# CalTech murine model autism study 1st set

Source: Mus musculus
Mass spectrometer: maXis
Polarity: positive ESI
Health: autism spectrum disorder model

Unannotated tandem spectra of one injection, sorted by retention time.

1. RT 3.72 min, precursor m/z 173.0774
173.078 : 999; 121.032 : 187; 131.927 : 148; 142.965 : 102; 143.964 : 95; 105.034 : 85; 149.936 : 85; 154.972 : 74; 130.995 : 71; 150.902 : 64; 90.903 : 60; 151.930 : 60

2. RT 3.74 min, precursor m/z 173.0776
173.078 : 999; 131.928 : 278; 140.966 : 172; 116.069 : 165; 133.065 : 134; 149.939 : 113; 169.949 : 103; 132.963 : 93; 90.902 : 89; 166.964 : 79; 150.904 : 76; 133.926 : 69; 167.963 : 69; 150.967 : 48

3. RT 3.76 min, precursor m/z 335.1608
335.159 : 999; 333.115 : 151; 159.114 : 128; 117.067 : 124; 271.094 : 124; 214.105 : 110; 305.999 : 110; 328.956 : 110; 251.971 : 101; 262.054 : 101; 189.084 : 96; 283.320 : 96; 289.162 : 96; 310.052 : 96; 294.956 : 92; 185.078 : 78; 221.146 : 73; 158.976 : 69; 233.006 : 69; 333.205 : 55; 244.001 : 50

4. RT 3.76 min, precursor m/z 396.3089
396.312 : 999; 313.113 : 156; 274.993 : 140; 313.221 : 140; 120.122 : 124; 296.955 : 108; 379.308 : 104; 173.022 : 96; 193.065 : 96; 380.314 : 96; 337.227 : 92; 134.992 : 88; 372.200 : 88; 193.098 : 84; 217.083 : 84; 230.046 : 84; 320.974 : 84; 357.914 : 84; 81.069 : 80; 341.932 : 72; 322.774 : 64; 315.940 : 60; 345.014 : 60; 150.015 : 52; 242.025 : 52

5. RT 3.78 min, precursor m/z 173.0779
173.077 : 999; 149.936 : 126; 132.955 : 112; 126.977 : 95; 131.929 : 69; 139.083 : 69; 151.942 : 63; 168.975 : 49; 132.929 : 37

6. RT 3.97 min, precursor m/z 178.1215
178.120 : 999; 101.103 : 122; 119.048 : 119; 95.956 : 100; 165.006 : 93; 131.002 : 81; 137.962 : 77; 147.079 : 55

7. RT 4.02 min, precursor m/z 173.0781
173.078 : 999; 156.981 : 135; 149.939 : 125; 122.030 : 112; 146.035 : 99; 117.069 : 66; 154.963 : 66; 167.954 : 56; 151.934 : 49

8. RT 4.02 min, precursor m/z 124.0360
124.037 : 999; 113.962 : 477; 78.035 : 225; 105.043 : 198; 112.089 : 198; 114.961 : 135

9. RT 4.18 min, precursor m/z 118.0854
118.086 : 999; 117.067 : 225; 116.962 : 107; 118.046 : 79

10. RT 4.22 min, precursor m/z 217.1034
217.103 : 999; 119.000 : 116; 159.960 : 107; 135.928 : 105; 157.012 : 75; 133.953 : 61; 195.009 : 55; 174.895 : 49; 128.982 : 44; 169.954 : 44; 121.959 : 32

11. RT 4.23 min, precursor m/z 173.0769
173.079 : 999; 149.941 : 155; 113.962 : 70; 133.926 : 49; 156.064 : 49; 132.925 : 42; 167.952 : 42; 119.950 : 38; 131.936 : 38; 168.023 : 38

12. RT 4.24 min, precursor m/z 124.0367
81.014 : 999; 124.037 : 736; 81.052 : 657

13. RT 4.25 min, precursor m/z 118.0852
118.085 : 999; 116.969 : 189; 117.962 : 115; 117.068 : 95

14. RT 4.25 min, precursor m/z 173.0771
173.077 : 999; 167.974 : 150; 154.961 : 120; 90.905 : 114; 113.022 : 108; 155.976 : 102; 130.066 : 99; 135.927 : 75; 166.997 : 72; 117.069 : 60; 153.957 : 60

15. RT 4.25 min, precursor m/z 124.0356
113.961 : 999; 80.049 : 730

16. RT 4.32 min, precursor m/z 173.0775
173.078 : 999; 167.966 : 106; 140.030 : 61; 103.948 : 45; 126.933 : 42; 149.956 : 42; 140.946 : 32

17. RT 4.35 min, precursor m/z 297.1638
239.234 : 999; 256.003 : 928; 184.070 : 628; 252.947 : 549; 285.138 : 535; 241.102 : 478; 277.152 : 471; 270.968 : 442; 240.098 : 414; 259.005 : 392; 214.940 : 371; 258.009 : 364; 294.160 : 364; 272.970 : 357; 274.012 : 357; 170.913 : 335; 81.073 : 328; 272.998 : 314; 213.944 : 285; 276.137 : 278; 286.161 : 271; 237.983 : 257; 118.921 : 250; 198.929 : 243; 242.846 : 243; 158.043 : 235; 257.227 : 235; 162.019 : 228

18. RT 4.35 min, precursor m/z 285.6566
216.980 : 999; 184.069 : 714; 104.107 : 606; 254.996 : 380; 276.050 : 345; 282.849 : 345; 172.954 : 333; 112.990 : 309; 267.852 : 297; 180.952 : 274; 185.078 : 262; 199.943 : 262; 136.931 : 250; 269.269 : 250; 225.216 : 238; 198.965 : 226; 267.191 : 226; 179.036 : 214; 209.126 : 190; 277.155 : 155; 276.901 : 143

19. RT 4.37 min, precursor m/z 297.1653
95.085 : 999; 256.004 : 999; 293.144 : 700; 239.235 : 689; 255.981 : 632; 294.138 : 551; 240.096 : 517; 136.069 : 471; 163.996 : 448; 141.164 : 436; 268.141 : 413; 259.192 : 402; 85.100 : 379; 104.107 : 368; 239.787 : 368; 214.937 : 356; 284.928 : 356; 81.069 : 344; 125.125 : 344; 286.206 : 344; 209.917 : 333; 279.200 : 333; 285.146 : 333; 201.934 : 321; 214.957 : 321; 295.137 : 321; 274.962 : 299; 282.283 : 299

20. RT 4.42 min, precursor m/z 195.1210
195.120 : 999; 184.050 : 505; 154.966 : 493; 172.990 : 376; 135.040 : 329; 170.971 : 317; 79.052 : 294; 133.099 : 294; 89.062 : 282; 136.044 : 282; 150.967 : 247; 171.963 : 247; 112.977 : 212; 152.953 : 188

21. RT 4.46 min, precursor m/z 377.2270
184.073 : 999; 377.232 : 596; 180.139 : 171; 195.081 : 121; 354.716 : 111; 228.161 : 108; 335.165 : 97; 163.131 : 92; 303.966 : 92; 98.065 : 90; 259.045 : 90; 196.942 : 87; 270.233 : 87; 276.126 : 87; 185.071 : 84; 240.107 : 76; 130.068 : 74; 242.974 : 74; 124.998 : 71; 212.841 : 69; 297.164 : 69; 350.376 : 69; 129.101 : 66; 133.100 : 63; 133.964 : 63; 297.123 : 55; 215.107 : 53; 250.069 : 53

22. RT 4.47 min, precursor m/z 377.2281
377.229 : 999; 184.073 : 774; 375.222 : 212; 254.160 : 183; 172.134 : 166; 185.080 : 117; 186.046 : 117; 125.004 : 112; 182.099 : 112; 269.769 : 112; 127.061 : 108; 254.981 : 104; 162.024 : 92; 239.063 : 87; 344.219 : 87; 357.190 : 87; 336.190 : 83; 359.055 : 83; 156.044 : 79; 257.249 : 67; 266.910 : 67; 374.744 : 67; 214.118 : 62

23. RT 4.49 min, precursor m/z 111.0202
87.003 : 999; 96.009 : 685; 88.006 : 679; 109.019 : 418; 100.017 : 313; 106.001 : 229; 97.002 : 170; 102.943 : 144; 93.028 : 104; 109.065 : 98

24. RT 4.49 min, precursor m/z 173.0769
173.077 : 999; 132.007 : 142; 139.113 : 122; 149.977 : 122; 90.947 : 115; 149.941 : 92; 134.047 : 88; 155.966 : 84; 149.956 : 80; 129.062 : 46

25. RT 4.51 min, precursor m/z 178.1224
178.119 : 999; 135.944 : 115; 150.098 : 96; 118.967 : 93; 171.945 : 90; 151.979 : 74; 155.977 : 56; 120.051 : 53

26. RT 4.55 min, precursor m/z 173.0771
173.077 : 999; 149.959 : 191; 149.941 : 115; 131.953 : 105; 131.052 : 96; 132.005 : 86; 103.960 : 79; 114.948 : 56

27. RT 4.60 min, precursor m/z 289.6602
256.003 : 999; 188.924 : 862; 135.115 : 780; 184.072 : 739; 109.099 : 712; 214.939 : 602; 240.102 : 602; 254.080 : 547; 236.174 : 452; 177.041 : 438; 195.937 : 438; 221.077 : 438; 280.139 : 438; 117.073 : 424; 262.129 : 424; 268.893 : 424; 282.008 : 424; 236.928 : 411; 151.994 : 397; 221.045 : 383; 115.056 : 342; 136.930 : 342; 269.018 : 342; 86.094 : 328; 158.029 : 328; 165.024 : 328; 231.932 : 328; 223.096 : 315

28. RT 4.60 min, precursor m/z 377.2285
377.229 : 999; 184.071 : 762; 373.872 : 99; 108.050 : 94; 118.073 : 89; 368.104 : 84; 124.071 : 80; 331.666 : 80; 208.014 : 77; 230.127 : 77; 355.203 : 72; 242.101 : 70; 109.099 : 65; 154.122 : 65; 338.896 : 65; 302.090 : 63; 82.063 : 60; 330.045 : 60; 334.158 : 60; 339.289 : 58; 355.421 : 58; 76.020 : 55; 86.989 : 55; 260.980 : 53; 276.134 : 53; 124.999 : 51; 136.180 : 51; 137.093 : 51

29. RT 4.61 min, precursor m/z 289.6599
240.100 : 999; 256.006 : 719; 280.136 : 719; 95.085 : 639; 184.074 : 639; 214.940 : 599; 256.884 : 506; 199.936 : 480; 231.080 : 480; 280.108 : 466; 131.000 : 453; 215.951 : 453; 170.019 : 440; 172.085 : 440; 198.086 : 440; 104.107 : 400; 216.976 : 400; 83.085 : 373; 288.131 : 373; 189.003 : 346; 224.942 : 346; 201.928 : 333; 240.006 : 333; 85.096 : 320; 236.979 : 320; 275.018 : 320; 270.993 : 306; 273.015 : 306

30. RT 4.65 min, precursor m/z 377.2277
377.229 : 999; 184.072 : 399; 258.112 : 49; 93.065 : 37; 345.088 : 34; 125.000 : 29; 186.074 : 29; 344.416 : 29; 104.105 : 28; 198.145 : 27; 325.969 : 27; 325.233 : 26; 340.293 : 26; 86.991 : 25; 151.055 : 25; 180.091 : 25; 233.110 : 25; 257.910 : 25; 176.968 : 24; 274.907 : 24; 256.852 : 22; 313.267 : 22; 333.844 : 22; 362.263 : 22; 254.167 : 21; 356.920 : 21; 154.122 : 20; 188.057 : 20

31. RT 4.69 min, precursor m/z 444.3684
444.367 : 999; 427.305 : 168; 442.358 : 80; 321.182 : 78; 325.239 : 67; 442.297 : 65; 313.990 : 60; 144.096 : 56; 164.906 : 56; 177.112 : 56; 224.950 : 56; 403.134 : 56; 259.980 : 47; 271.161 : 47; 300.092 : 47; 167.107 : 45; 184.884 : 45; 187.148 : 45; 414.904 : 45; 289.169 : 43; 312.171 : 43; 353.201 : 43; 440.528 : 41; 315.175 : 39; 329.038 : 39; 420.963 : 39; 424.018 : 39; 349.260 : 37

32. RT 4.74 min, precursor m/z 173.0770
173.076 : 999; 149.941 : 151; 116.067 : 131; 155.968 : 103; 151.940 : 100; 112.087 : 64; 133.927 : 59; 167.971 : 59; 169.946 : 50; 131.946 : 31

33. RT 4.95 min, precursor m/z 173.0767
173.080 : 999; 154.964 : 105; 128.985 : 83; 131.933 : 76; 157.011 : 65; 149.940 : 59; 158.083 : 57; 167.965 : 55; 121.006 : 52

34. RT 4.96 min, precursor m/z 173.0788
173.078 : 999; 149.937 : 171; 154.970 : 154; 132.970 : 138; 97.064 : 114; 143.964 : 114; 167.967 : 114; 153.959 : 97; 117.010 : 93; 96.938 : 89; 86.096 : 81; 131.928 : 49

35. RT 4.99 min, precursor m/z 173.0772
173.076 : 999; 125.959 : 145; 154.968 : 86; 155.973 : 86; 167.967 : 83; 113.019 : 71; 134.011 : 65; 167.947 : 65; 92.966 : 49

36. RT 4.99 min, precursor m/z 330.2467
330.246 : 999; 97.027 : 152; 284.250 : 143; 149.054 : 122; 284.938 : 117; 299.257 : 117; 131.002 : 113; 307.215 : 113; 183.070 : 109; 145.098 : 104; 227.254 : 104; 315.211 : 100; 267.322 : 96; 306.016 : 96; 306.896 : 96; 286.954 : 91; 299.940 : 91; 207.115 : 87; 254.866 : 87; 293.967 : 78; 115.963 : 74; 123.117 : 74; 171.019 : 74; 313.213 : 74; 82.942 : 70; 265.846 : 70; 226.251 : 52

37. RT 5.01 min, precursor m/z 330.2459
330.247 : 999; 314.079 : 137; 142.025 : 130; 205.090 : 111; 313.211 : 108; 83.086 : 104; 148.886 : 93; 268.890 : 93; 286.966 : 93; 323.960 : 89; 261.137 : 85; 148.091 : 82; 226.250 : 82; 251.060 : 82; 324.883 : 78; 149.129 : 74; 248.864 : 74; 219.876 : 67; 285.240 : 67; 284.243 : 63; 292.941 : 63; 260.950 : 59; 313.128 : 59; 105.065 : 56

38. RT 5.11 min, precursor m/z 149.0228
149.023 : 999; 121.042 : 75; 128.045 : 70; 130.055 : 59; 135.049 : 59; 126.970 : 57; 89.061 : 42

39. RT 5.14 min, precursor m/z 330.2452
330.242 : 999; 87.029 : 220; 226.252 : 152; 136.930 : 128; 100.117 : 122; 240.089 : 122; 277.955 : 117; 109.106 : 109; 307.919 : 101; 314.180 : 101; 313.216 : 98; 163.974 : 95; 184.067 : 82; 324.956 : 82; 288.898 : 79; 310.124 : 76; 239.255 : 73; 218.866 : 71; 284.215 : 71; 284.242 : 71; 261.958 : 68; 287.283 : 68; 143.027 : 65; 242.019 : 65; 264.838 : 63; 139.021 : 57; 231.075 : 57; 242.096 : 54

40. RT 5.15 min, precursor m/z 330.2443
330.246 : 999; 328.191 : 163; 313.217 : 160; 226.252 : 158; 180.953 : 125; 119.088 : 118; 110.100 : 91; 113.065 : 88; 137.139 : 88; 197.077 : 85; 124.084 : 83; 143.000 : 77; 76.020 : 75; 141.067 : 75; 77.002 : 69; 240.266 : 69; 135.002 : 67; 150.131 : 64; 166.065 : 64; 258.014 : 64; 286.921 : 64; 143.022 : 61; 95.089 : 59; 87.026 : 53; 239.884 : 53; 284.244 : 53; 88.037 : 51; 281.898 : 51

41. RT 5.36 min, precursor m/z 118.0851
118.085 : 999; 75.026 : 97; 76.930 : 83; 112.953 : 76

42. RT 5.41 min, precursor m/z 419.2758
419.278 : 999; 184.074 : 227; 337.124 : 174; 366.316 : 161; 342.969 : 122; 135.102 : 112; 355.150 : 105; 213.015 : 95; 97.099 : 92; 149.011 : 89; 331.209 : 79; 346.789 : 79; 411.241 : 79; 161.997 : 76; 185.071 : 72; 251.084 : 72; 124.115 : 69; 202.938 : 69; 364.150 : 69; 397.850 : 69; 253.122 : 66; 373.860 : 66; 417.264 : 66; 365.034 : 62; 375.969 : 62; 242.884 : 59; 268.167 : 59; 300.950 : 59

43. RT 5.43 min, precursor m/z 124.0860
124.088 : 999; 113.047 : 201; 115.963 : 176; 113.962 : 86

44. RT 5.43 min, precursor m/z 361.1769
361.176 : 999; 296.244 : 145; 359.267 : 122; 320.123 : 113; 172.096 : 103; 219.019 : 97; 338.153 : 97; 85.102 : 90; 325.833 : 90; 339.171 : 90; 235.895 : 84; 179.003 : 77; 295.170 : 77; 275.805 : 74; 256.962 : 71; 305.187 : 71; 167.001 : 68; 341.310 : 64; 105.030 : 61; 199.945 : 61; 359.355 : 61; 314.867 : 58; 329.142 : 58; 317.938 : 55; 332.996 : 55; 132.003 : 52

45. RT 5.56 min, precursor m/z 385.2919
385.290 : 999; 366.325 : 221; 383.325 : 168; 239.188 : 133; 317.038 : 122; 154.036 : 114; 173.020 : 103; 183.042 : 99; 290.147 : 99; 321.186 : 95; 248.079 : 92; 257.197 : 92; 342.301 : 92; 313.207 : 88; 383.248 : 88; 249.757 : 84; 162.855 : 76; 335.268 : 76; 359.843 : 76; 251.177 : 72; 274.180 : 72; 383.215 : 72; 145.983 : 69; 209.090 : 69; 365.283 : 65; 332.208 : 61; 367.264 : 50

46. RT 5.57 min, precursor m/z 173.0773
173.078 : 999; 153.956 : 104; 140.950 : 95; 148.938 : 95; 133.930 : 88; 149.963 : 88; 154.966 : 88; 151.943 : 82; 155.973 : 78; 149.946 : 65; 169.949 : 59; 165.997 : 55; 156.960 : 52; 149.928 : 49

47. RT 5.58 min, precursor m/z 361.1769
361.175 : 999; 331.980 : 123; 338.229 : 100; 349.198 : 95; 335.838 : 92; 340.947 : 87; 196.947 : 84; 312.796 : 84; 205.985 : 81; 157.101 : 73; 329.164 : 73; 359.216 : 73; 291.013 : 70; 304.107 : 70; 228.258 : 67; 301.217 : 67; 312.928 : 67; 336.876 : 67; 192.015 : 64; 203.021 : 64; 359.374 : 64; 221.908 : 61; 241.955 : 61; 85.100 : 59; 169.014 : 59; 347.877 : 59; 357.386 : 59; 233.148 : 56

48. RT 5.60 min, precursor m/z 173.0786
173.078 : 999; 153.959 : 185; 167.944 : 130; 145.100 : 117; 148.976 : 117; 130.965 : 108; 149.963 : 108; 159.909 : 108; 148.943 : 99; 154.964 : 99; 133.929 : 90; 125.964 : 85; 144.161 : 85; 156.067 : 81

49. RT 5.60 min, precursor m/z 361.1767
361.178 : 999; 132.009 : 133; 342.248 : 133; 236.764 : 122; 142.027 : 119; 169.863 : 108; 237.141 : 104; 119.083 : 101; 268.956 : 101; 296.241 : 101; 227.136 : 97; 359.209 : 93; 195.099 : 79; 296.913 : 75; 337.050 : 75; 276.859 : 72; 297.240 : 72; 339.160 : 72; 192.885 : 65; 253.055 : 65; 199.080 : 61; 299.256 : 61; 307.211 : 61; 320.908 : 61; 335.181 : 57; 307.910 : 54; 305.849 : 47; 321.911 : 43

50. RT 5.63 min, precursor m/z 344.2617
344.262 : 999; 240.260 : 142; 342.189 : 87; 201.050 : 61; 220.967 : 61; 86.987 : 57; 300.014 : 57; 299.259 : 53; 294.960 : 52; 298.966 : 52; 327.210 : 52; 81.066 : 48; 246.955 : 46; 145.098 : 44; 249.041 : 44; 327.241 : 44; 342.313 : 44; 164.043 : 42; 278.862 : 42; 137.093 : 41; 269.944 : 41; 301.161 : 41; 157.017 : 37; 250.056 : 37; 158.032 : 35; 233.899 : 33; 283.258 : 33; 221.102 : 31

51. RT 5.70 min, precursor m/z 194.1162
194.118 : 999; 135.046 : 144; 172.974 : 130; 164.984 : 122; 174.097 : 112; 188.951 : 108; 120.044 : 103; 92.967 : 95; 148.976 : 90; 89.058 : 85; 135.924 : 85; 152.973 : 81
